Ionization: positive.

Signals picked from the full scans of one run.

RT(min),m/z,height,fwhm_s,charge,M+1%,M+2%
14.72,140.957,1.1e1,5,-,-,-
14.73,113.967,2.5e1,5,-,-,-
14.73,467.275,2.3e1,4,-,-,-
14.73,606.590,1.5e1,4,-,-,-
14.74,284.911,2.4e1,7,-,-,-
14.75,182.192,1.4e1,7,-,-,-
14.75,156.991,1.3e1,5,-,-,-
14.75,536.200,1.2e1,2,-,-,-
14.75,562.536,1.1e1,6,-,-,-
14.75,422.370,8.1e0,5,-,-,-
14.75,336.305,7.1e0,7,-,-,-
14.75,1021.456,6.1e0,6,-,-,-
14.76,245.886,2.6e1,5,-,-,-
14.76,592.555,8.9e0,3,-,-,-
14.76,639.140,1.7e1,5,-,-,-
14.76,620.610,1.5e1,4,-,-,-
14.76,560.517,1.2e1,5,-,-,-
14.76,498.486,1.0e1,5,-,-,-
14.76,715.169,8.1e0,7,-,-,-
14.77,541.185,3.4e1,4,-,-,-
14.77,510.498,1.9e1,3,-,-,-
14.77,618.592,1.6e1,7,-,-,-
14.77,494.802,1.2e1,5,-,-,-
14.77,124.958,7.1e0,8,-,-,-
14.77,676.663,6.1e0,6,-,-,-
14.78,110.018,4.5e1,10,-,-,-
14.78,578.560,1.3e1,3,-,-,-
14.78,492.451,1.2e1,4,-,-,-
14.79,566.555,1.9e1,3,-,-,-
14.79,380.326,1.3e1,5,-,-,-
14.80,241.886,3.9e1,8,-,-,-
14.81,291.612,1.3e1,4,-,-,-
14.81,594.616,1.2e1,3,-,-,-
14.81,524.509,1.1e1,5,-,-,-
14.82,467.280,2.5e1,6,-,-,-
14.82,927.226,9.7e0,3,-,-,-
14.82,313.269,4.3e1,4,-,-,-
14.82,731.433,1.1e1,4,-,-,-
14.83,158.967,2.7e1,4,-,-,-
14.83,498.504,1.6e1,4,-,-,-
14.83,529.389,1.3e1,4,-,-,-
14.83,548.521,1.3e1,5,-,-,-
14.83,109.519,8.1e0,7,-,-,-
14.85,269.100,2.3e1,4,-,-,-
14.85,568.585,1.5e1,5,-,-,-
14.86,146.985,1.4e1,4,-,-,-
14.86,239.886,7.1e0,4,-,-,-
14.87,117.959,1.6e1,4,-,-,-
14.87,536.186,1.9e1,5,-,-,-
14.87,154.962,9.6e0,5,-,-,-
14.88,165.989,3.7e1,3,-,-,-
14.89,313.272,4.6e1,15,-,-,-
14.89,284.913,3.4e1,8,-,-,-
14.89,554.563,2.3e1,5,-,-,-
14.89,182.188,1.2e1,4,-,-,-
14.89,682.118,1.1e1,4,-,-,-
14.89,553.533,6.1e0,4,-,-,-
14.90,580.575,1.8e1,4,-,-,-
14.90,550.542,1.6e1,6,-,-,-
14.91,282.280,3.4e1,4,-,-,-
14.91,163.995,1.9e1,10,-,-,-
14.91,105.954,1.0e1,6,-,-,-
14.91,668.605,6.1e0,5,-,-,-
14.92,186.983,4.8e1,4,-,-,-
14.92,245.879,3.1e1,6,-,-,-
14.92,622.627,2.0e1,7,-,-,-
14.92,156.992,1.6e1,8,-,-,-
14.93,483.267,2.5e1,6,-,-,-
14.93,270.598,1.9e1,9,-,-,-
14.93,552.543,1.5e1,4,-,-,-
14.93,618.595,1.3e1,5,-,-,-
14.93,188.980,1.1e1,5,-,-,-
14.93,578.205,3.0e1,5,-,-,-
14.93,290.604,2.0e1,3,-,-,-
14.93,524.504,1.9e1,4,-,-,-
14.93,604.581,1.6e1,4,-,-,-
14.93,103.958,9.0e0,4,-,-,-
14.94,146.977,1.9e1,3,-,-,-
14.94,602.552,1.6e1,4,-,-,-
14.94,291.615,1.1e1,8,-,-,-
14.94,188.976,1.0e1,4,-,-,-
14.95,582.593,1.6e1,6,-,-,-
14.95,433.232,1.4e1,4,-,-,-
14.95,408.374,8.1e0,6,-,-,-
14.95,112.087,6.1e0,7,-,-,-
14.96,125.975,1.4e1,5,-,-,-
14.96,504.442,1.3e1,7,-,-,-
14.96,687.117,1.2e1,6,-,-,-
14.96,684.141,7.2e0,4,-,-,-
14.96,680.122,6.1e0,5,-,-,-
14.97,534.498,2.0e1,8,-,-,-
14.97,117.965,1.8e1,3,-,-,-
14.98,482.464,2.7e1,5,-,-,-
14.98,685.115,1.3e1,6,-,-,-
14.98,224.985,1.0e1,4,-,-,-
14.98,536.177,2.4e1,7,-,-,-
14.98,109.021,6.1e0,5,-,-,-
14.99,483.479,1.6e1,8,-,-,-
15.00,608.616,2.3e1,7,-,-,-
15.00,564.570,2.1e1,5,-,-,-
15.00,290.607,1.5e1,3,-,-,-
15.00,247.877,8.5e0,4,-,-,-
15.01,564.542,2.5e1,5,-,-,-
15.01,282.910,2.4e1,5,-,-,-
15.01,520.488,2.4e1,5,-,-,-
15.01,576.539,1.6e1,5,-,-,-
15.01,500.508,1.0e1,2,-,-,-
15.02,541.183,4.9e1,4,-,-,-
15.02,618.600,1.8e1,4,-,-,-
15.03,269.092,1.5e1,4,-,-,-
15.03,213.899,6.1e0,5,-,-,-
15.04,144.982,3.9e1,6,-,-,-
15.04,510.505,2.8e1,7,-,-,-
15.04,337.173,2.6e1,6,-,-,-
15.04,532.484,1.8e1,5,-,-,-
15.04,574.535,1.5e1,8,-,-,-
15.04,507.264,2.9e1,7,-,-,-
15.04,566.553,2.5e1,6,-,-,-
15.04,548.518,2.0e1,4,-,-,-
15.04,494.465,1.7e1,3,-,-,-
15.04,224.991,1.5e1,5,-,-,-
15.05,101.073,4.8e1,13,-,-,-
15.05,540.201,2.8e1,5,-,-,-
15.05,466.269,2.8e1,7,-,-,-
15.05,269.096,1.9e1,6,-,-,-
15.05,112.967,1.8e1,4,-,-,-
15.05,523.497,1.3e1,4,-,-,-
15.05,746.562,9.1e0,4,-,-,-
15.06,646.628,1.1e1,5,-,-,-
15.06,664.661,1.1e1,5,-,-,-
15.06,213.899,6.1e0,5,-,-,-
15.07,124.961,1.8e1,12,-,-,-
15.07,433.229,9.8e0,4,-,-,-
15.08,536.504,2.7e1,11,-,-,-
15.08,606.601,2.5e1,10,-,-,-
15.08,592.584,2.3e1,5,-,-,-
15.08,183.955,1.1e1,5,-,-,-
15.08,111.276,1.1e1,4,-,-,-
15.09,311.258,3.7e1,6,-,-,-
15.09,537.190,3.3e1,9,-,-,-
15.09,302.971,1.6e1,5,-,-,-
15.09,716.188,1.3e1,4,-,-,-
15.09,672.645,1.2e1,5,-,-,-
15.09,109.024,1.1e1,6,-,-,-
15.09,285.906,1.1e1,4,-,-,-
15.09,100.957,3.6e1,5,-,-,-
15.09,311.264,2.6e1,7,-,-,-
15.09,543.198,1.5e1,5,-,-,-
15.10,634.618,2.6e1,6,-,-,-
15.10,564.545,2.4e1,4,1,51,-
15.10,137.964,2.2e1,12,-,-,-
15.10,492.458,1.7e1,7,-,-,-
15.10,111.974,1.5e1,4,-,-,-
15.11,284.912,4.8e1,13,-,-,-
15.11,927.234,1.4e1,7,-,-,-
15.11,182.190,1.3e1,8,-,-,-
15.11,470.464,1.1e1,6,-,-,-
15.11,169.980,1.0e1,5,-,-,-
15.12,552.547,2.8e1,11,-,-,-
15.12,207.025,1.5e1,3,-,-,-
15.12,605.581,1.2e1,10,-,-,-
15.12,452.420,1.2e1,4,-,-,-
15.12,105.955,7.1e0,6,-,-,-
15.13,496.475,2.6e1,2,-,-,-
15.13,538.538,2.5e1,6,-,-,-
15.14,117.961,4.0e1,14,-,-,-
15.14,338.354,2.0e1,4,-,-,-
15.14,650.663,1.6e1,4,-,-,-
15.14,246.874,1.5e1,7,-,-,-
15.14,449.257,1.3e1,7,-,-,-
15.15,482.474,2.1e1,6,-,-,-
15.15,928.235,1.7e1,3,-,-,-
15.15,111.279,1.0e1,4,-,-,-
15.15,105.955,7.1e0,6,-,-,-
15.15,453.785,4.6e1,18,-,-,-
15.15,138.975,2.9e1,4,-,-,-
15.15,114.016,2.8e1,30,-,-,-
15.17,245.880,3.5e1,8,-,-,-
15.17,550.531,3.3e1,11,-,-,-
15.17,522.496,3.3e1,7,-,-,-
15.17,354.932,1.2e1,3,-,-,-
15.18,286.898,2.2e1,5,-,-,-
15.18,426.406,9.1e0,4,-,-,-
15.19,507.263,3.4e1,5,-,-,-
15.19,541.189,3.1e1,3,-,-,-
15.19,534.499,2.8e1,6,-,-,-
15.19,311.256,2.5e1,4,-,-,-
15.19,554.573,2.0e1,7,-,-,-
15.19,246.868,1.7e1,4,-,-,-
15.19,624.654,1.5e1,3,-,-,-
15.20,465.254,4.8e1,4,-,-,-
15.20,494.812,3.1e1,5,-,-,-
15.20,592.574,2.7e1,7,-,-,-
15.20,494.461,2.1e1,5,-,-,-
15.20,650.648,1.8e1,5,-,-,-
15.20,518.467,1.7e1,8,-,-,-
15.20,666.649,1.2e1,5,-,-,-
15.20,101.508,4.8e1,21,-,-,-
15.20,537.197,2.4e1,3,-,-,-
15.20,532.488,1.7e1,6,-,-,-
